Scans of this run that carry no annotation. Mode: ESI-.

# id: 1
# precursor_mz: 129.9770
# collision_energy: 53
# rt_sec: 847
picco 61.988: 1.00
picco 74.176: 0.02
picco 75.376: 0.02
picco 86.712: 0.02
picco 116.862: 0.02

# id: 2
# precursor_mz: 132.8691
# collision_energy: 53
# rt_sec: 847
picco 57.354: 0.08
picco 68.996: 0.50
picco 78.342: 0.11
picco 86.379: 0.10
picco 114.944: 0.10
picco 116.498: 0.11
picco 132.869: 1.00

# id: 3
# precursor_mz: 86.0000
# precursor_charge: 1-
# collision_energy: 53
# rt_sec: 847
picco 53.434: 0.16
picco 60.145: 0.14
picco 61.510: 0.23
picco 68.926: 0.19
picco 74.338: 0.18
picco 75.003: 0.17
picco 86.000: 1.00

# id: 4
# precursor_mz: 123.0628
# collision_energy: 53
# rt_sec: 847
picco 59.933: 0.40
picco 77.029: 1.00
picco 91.988: 0.42
picco 110.020: 0.43

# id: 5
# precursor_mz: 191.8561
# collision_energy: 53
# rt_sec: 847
picco 61.988: 1.00
picco 91.992: 0.39
picco 121.089: 0.31
picco 145.864: 0.36

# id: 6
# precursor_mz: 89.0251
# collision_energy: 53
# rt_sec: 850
picco 52.878: 0.02
picco 60.203: 0.02
picco 63.910: 0.03
picco 78.354: 0.03
picco 89.025: 1.00

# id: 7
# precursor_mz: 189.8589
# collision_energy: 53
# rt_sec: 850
picco 61.988: 1.00
picco 143.866: 0.53
picco 147.128: 0.04
picco 161.877: 0.37

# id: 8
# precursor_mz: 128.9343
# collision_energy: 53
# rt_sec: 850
picco 56.329: 0.20
picco 73.755: 0.21
picco 84.944: 1.00
picco 100.759: 0.22

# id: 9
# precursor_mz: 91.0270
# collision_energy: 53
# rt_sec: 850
picco 50.736: 0.81
picco 51.470: 0.73
picco 55.254: 0.93
picco 60.128: 0.82
picco 65.346: 0.96
picco 87.993: 1.00

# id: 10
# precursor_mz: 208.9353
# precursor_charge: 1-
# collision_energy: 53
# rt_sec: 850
picco 52.907: 0.80
picco 60.590: 0.83
picco 61.348: 0.80
picco 68.422: 0.83
picco 130.039: 0.89
picco 160.187: 1.00

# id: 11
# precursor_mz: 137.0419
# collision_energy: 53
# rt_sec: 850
picco 50.060: 0.88
picco 92.049: 0.88
picco 102.095: 1.00

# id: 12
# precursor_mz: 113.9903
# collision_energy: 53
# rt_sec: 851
picco 50.120: 0.62
picco 58.000: 0.68
picco 65.938: 0.77
picco 68.996: 1.00
picco 81.212: 0.69
picco 81.267: 0.71
picco 90.530: 0.78

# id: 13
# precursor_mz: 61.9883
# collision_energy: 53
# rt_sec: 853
picco 61.988: 1.00

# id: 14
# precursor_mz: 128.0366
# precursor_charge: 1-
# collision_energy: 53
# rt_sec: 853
picco 61.209: 0.10
picco 93.006: 0.09
picco 96.518: 0.09
picco 120.156: 0.08
picco 128.037: 1.00

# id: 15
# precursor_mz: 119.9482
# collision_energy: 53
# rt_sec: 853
picco 53.927: 0.03
picco 61.988: 1.00
picco 91.991: 0.07

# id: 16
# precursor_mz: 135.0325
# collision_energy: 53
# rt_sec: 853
picco 50.079: 0.11
picco 60.917: 0.12
picco 65.015: 0.45
picco 66.010: 0.19
picco 89.025: 0.27
picco 91.991: 0.22
picco 92.026: 1.00
picco 135.032: 0.96

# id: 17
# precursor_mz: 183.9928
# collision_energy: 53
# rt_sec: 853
picco 53.021: 0.09
picco 60.002: 0.09
picco 68.996: 1.00
picco 69.999: 0.62
picco 91.991: 0.19
picco 112.988: 0.10
picco 113.990: 0.25
picco 166.070: 0.11
picco 172.848: 0.11

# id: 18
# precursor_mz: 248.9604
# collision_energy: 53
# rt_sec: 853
picco 56.565: 0.74
picco 59.028: 0.79
picco 72.116: 0.68
picco 90.247: 0.68
picco 147.738: 0.90
picco 205.837: 1.00

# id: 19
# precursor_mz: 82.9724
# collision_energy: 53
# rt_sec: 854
picco 65.767: 0.87
picco 74.477: 1.00

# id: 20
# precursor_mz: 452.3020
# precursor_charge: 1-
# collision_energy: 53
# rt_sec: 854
picco 61.988: 0.74
picco 76.990: 0.66
picco 91.990: 1.00
picco 107.041: 0.80
picco 147.067: 0.73
picco 165.059: 0.84
picco 239.076: 0.78
picco 289.858: 0.77
picco 360.860: 0.95
picco 390.205: 0.83

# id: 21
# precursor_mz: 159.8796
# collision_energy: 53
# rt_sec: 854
picco 58.089: 0.08
picco 61.988: 1.00
picco 141.870: 0.18
picco 156.906: 0.10
picco 159.880: 0.17

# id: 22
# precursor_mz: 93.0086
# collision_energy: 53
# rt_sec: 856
picco 52.270: 0.65
picco 61.356: 0.66
picco 65.015: 1.00
picco 71.049: 0.66
picco 76.257: 0.59
picco 91.471: 0.60
picco 93.010: 0.97

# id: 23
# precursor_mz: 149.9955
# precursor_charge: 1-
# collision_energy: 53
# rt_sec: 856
picco 51.065: 0.56
picco 57.290: 0.61
picco 79.713: 0.68
picco 106.006: 1.00

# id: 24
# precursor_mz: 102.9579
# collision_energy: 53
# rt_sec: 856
picco 61.988: 1.00
picco 64.984: 0.73
picco 65.093: 0.71
picco 66.089: 0.72
picco 66.956: 0.72
picco 72.942: 0.71
picco 81.935: 0.75
picco 91.022: 0.74
picco 91.993: 0.74
picco 100.938: 0.69

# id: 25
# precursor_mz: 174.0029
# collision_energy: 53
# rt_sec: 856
picco 61.988: 1.00
picco 65.938: 0.11
picco 86.078: 0.09
picco 91.993: 0.11
picco 138.984: 0.11

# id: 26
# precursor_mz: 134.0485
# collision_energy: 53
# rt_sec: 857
picco 53.591: 0.21
picco 58.541: 0.19
picco 65.199: 0.23
picco 107.038: 0.27
picco 112.868: 0.20
picco 117.426: 0.24
picco 134.049: 1.00

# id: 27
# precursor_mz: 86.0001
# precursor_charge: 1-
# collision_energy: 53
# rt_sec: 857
picco 55.720: 0.98
picco 57.310: 0.78
picco 59.373: 0.97
picco 61.050: 0.96
picco 73.505: 0.83
picco 74.991: 0.92
picco 83.241: 1.00

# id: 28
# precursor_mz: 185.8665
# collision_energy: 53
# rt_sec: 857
picco 56.729: 0.27
picco 58.707: 0.34
picco 61.988: 1.00
picco 73.759: 0.29
picco 83.288: 0.36
picco 91.824: 0.35
picco 91.991: 0.49
picco 121.166: 0.42
picco 143.844: 0.31
picco 178.299: 0.34

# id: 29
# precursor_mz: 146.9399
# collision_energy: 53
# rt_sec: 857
picco 61.988: 1.00

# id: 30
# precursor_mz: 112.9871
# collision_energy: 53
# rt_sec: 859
picco 52.928: 0.01
picco 68.996: 1.00
picco 78.972: 0.01
picco 91.993: 0.02
picco 112.987: 0.05

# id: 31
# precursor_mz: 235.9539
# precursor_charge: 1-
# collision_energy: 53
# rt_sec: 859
picco 50.297: 0.02
picco 53.306: 0.02
picco 61.988: 1.00
picco 75.597: 0.02
picco 83.901: 0.02
picco 100.351: 0.02
picco 138.025: 0.03
picco 177.491: 0.02
picco 184.494: 0.03
picco 195.612: 0.02

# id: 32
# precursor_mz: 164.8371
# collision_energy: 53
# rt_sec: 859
picco 66.111: 0.32
picco 69.629: 0.30
picco 78.960: 0.34
picco 126.745: 0.32
picco 164.837: 1.00

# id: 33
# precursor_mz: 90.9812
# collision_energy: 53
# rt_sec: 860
picco 62.686: 1.00

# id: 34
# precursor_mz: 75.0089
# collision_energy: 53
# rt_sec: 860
picco 59.805: 0.11
picco 66.672: 0.12
picco 75.009: 1.00

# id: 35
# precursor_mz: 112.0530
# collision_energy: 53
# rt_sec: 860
picco 64.381: 0.15
picco 109.936: 0.22
picco 112.053: 1.00

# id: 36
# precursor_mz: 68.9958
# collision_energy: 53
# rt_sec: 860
picco 53.337: 1.00
picco 53.406: 0.85
picco 56.556: 0.96

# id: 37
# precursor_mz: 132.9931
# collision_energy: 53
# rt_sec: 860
picco 51.368: 0.17
picco 52.794: 0.17
picco 55.746: 0.20
picco 56.256: 0.19
picco 57.641: 0.25
picco 61.625: 0.22
picco 65.576: 0.20
picco 68.996: 1.00
picco 86.696: 0.23
picco 91.991: 0.33

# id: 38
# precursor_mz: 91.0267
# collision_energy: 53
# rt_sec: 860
picco 54.368: 0.85
picco 55.986: 0.80
picco 62.991: 0.93
picco 66.379: 0.99
picco 82.536: 0.90
picco 84.167: 1.00

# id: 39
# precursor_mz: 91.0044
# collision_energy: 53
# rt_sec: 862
picco 53.143: 0.91
picco 87.341: 1.00

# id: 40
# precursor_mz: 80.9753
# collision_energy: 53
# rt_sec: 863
picco 50.437: 0.80
picco 65.714: 0.85
picco 66.845: 1.00

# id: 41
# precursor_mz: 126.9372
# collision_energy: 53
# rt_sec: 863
picco 82.947: 1.00
picco 88.416: 0.16
picco 93.690: 0.20
picco 97.299: 0.17

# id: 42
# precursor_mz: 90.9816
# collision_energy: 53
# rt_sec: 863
picco 50.404: 0.80
picco 50.585: 0.77
picco 52.497: 0.69
picco 53.734: 0.76
picco 63.081: 0.73
picco 65.782: 0.86
picco 67.234: 0.71
picco 67.310: 0.74
picco 75.362: 1.00

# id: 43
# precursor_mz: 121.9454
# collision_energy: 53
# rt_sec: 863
picco 52.801: 0.09
picco 61.988: 1.00
picco 63.809: 0.09
picco 64.299: 0.08
picco 65.632: 0.09
picco 69.319: 0.09
picco 91.990: 0.14

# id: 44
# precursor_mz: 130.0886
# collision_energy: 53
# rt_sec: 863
picco 61.988: 1.00
picco 66.006: 0.02
picco 79.083: 0.02
picco 91.991: 0.02
picco 113.852: 0.02
picco 130.089: 0.03

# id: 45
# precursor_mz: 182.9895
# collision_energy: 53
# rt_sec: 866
picco 68.996: 1.00
picco 112.987: 0.26

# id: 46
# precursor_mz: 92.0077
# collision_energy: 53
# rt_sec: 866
picco 50.305: 0.83
picco 50.522: 0.74
picco 52.146: 0.85
picco 52.960: 0.74
picco 59.142: 0.89
picco 65.723: 0.82
picco 76.733: 1.00

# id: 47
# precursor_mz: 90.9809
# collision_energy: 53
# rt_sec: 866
picco 50.318: 0.82
picco 51.454: 0.67
picco 57.452: 0.82
picco 57.758: 1.00
picco 62.663: 0.96
picco 66.398: 0.85
picco 67.133: 0.84

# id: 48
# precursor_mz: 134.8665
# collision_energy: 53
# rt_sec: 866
picco 65.015: 0.30
picco 66.010: 0.18
picco 78.018: 0.09
picco 89.025: 0.14
picco 92.026: 0.60
picco 134.867: 1.00

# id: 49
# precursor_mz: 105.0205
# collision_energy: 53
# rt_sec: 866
picco 50.525: 0.13
picco 56.619: 0.16
picco 59.014: 1.00
picco 60.229: 0.15
picco 84.089: 0.17
picco 87.668: 0.18
picco 97.565: 0.15

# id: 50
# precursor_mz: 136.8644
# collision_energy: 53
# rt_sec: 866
picco 88.106: 0.33
picco 91.993: 0.39
picco 93.035: 0.36
picco 136.864: 1.00

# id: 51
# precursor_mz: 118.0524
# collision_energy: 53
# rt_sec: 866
picco 84.926: 0.58
picco 91.927: 0.68
picco 91.992: 1.00
picco 102.102: 0.71

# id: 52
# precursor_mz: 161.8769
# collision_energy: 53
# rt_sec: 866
picco 53.573: 0.75
picco 91.992: 1.00
picco 100.190: 0.74
picco 127.844: 0.76
picco 132.526: 0.85

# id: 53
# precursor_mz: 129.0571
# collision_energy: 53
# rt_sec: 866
picco 62.316: 0.39
picco 84.944: 1.00
picco 91.992: 0.98

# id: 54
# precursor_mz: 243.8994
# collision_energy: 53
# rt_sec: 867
picco 54.069: 0.40
picco 61.988: 1.00
picco 81.956: 0.40
picco 91.989: 0.66
picco 91.994: 0.84
picco 184.836: 0.49
picco 219.118: 0.49

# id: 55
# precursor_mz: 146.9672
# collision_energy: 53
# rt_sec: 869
picco 61.988: 1.00

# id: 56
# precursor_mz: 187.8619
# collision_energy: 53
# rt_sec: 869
picco 61.988: 1.00
picco 88.869: 0.02
picco 91.991: 0.04
picco 141.869: 0.62
picco 159.880: 0.43
picco 187.863: 0.06

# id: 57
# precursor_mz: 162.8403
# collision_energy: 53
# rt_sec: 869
picco 61.988: 0.36
picco 91.989: 0.21
picco 91.994: 0.23
picco 141.031: 0.11
picco 162.841: 1.00

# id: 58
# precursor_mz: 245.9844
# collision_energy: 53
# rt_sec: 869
picco 53.231: 0.02
picco 55.171: 0.02
picco 61.988: 1.00
picco 74.247: 0.02
picco 82.532: 0.02
picco 87.613: 0.02
picco 98.479: 0.02
picco 116.556: 0.02
picco 168.879: 0.02
picco 175.796: 0.02

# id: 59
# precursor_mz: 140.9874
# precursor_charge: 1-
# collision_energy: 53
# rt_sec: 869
picco 62.455: 0.80
picco 63.713: 0.85
picco 63.717: 0.88
picco 64.082: 0.88
picco 67.903: 0.90
picco 75.669: 0.90
picco 96.050: 0.95
picco 104.157: 1.00

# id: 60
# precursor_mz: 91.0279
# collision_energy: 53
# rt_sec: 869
picco 52.314: 0.75
picco 53.201: 0.69
picco 53.397: 0.89
picco 60.554: 0.91
picco 68.387: 0.95
picco 82.958: 1.00

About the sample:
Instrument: Thermo Q Exactive Orbitrap
Run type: blank
Dataset: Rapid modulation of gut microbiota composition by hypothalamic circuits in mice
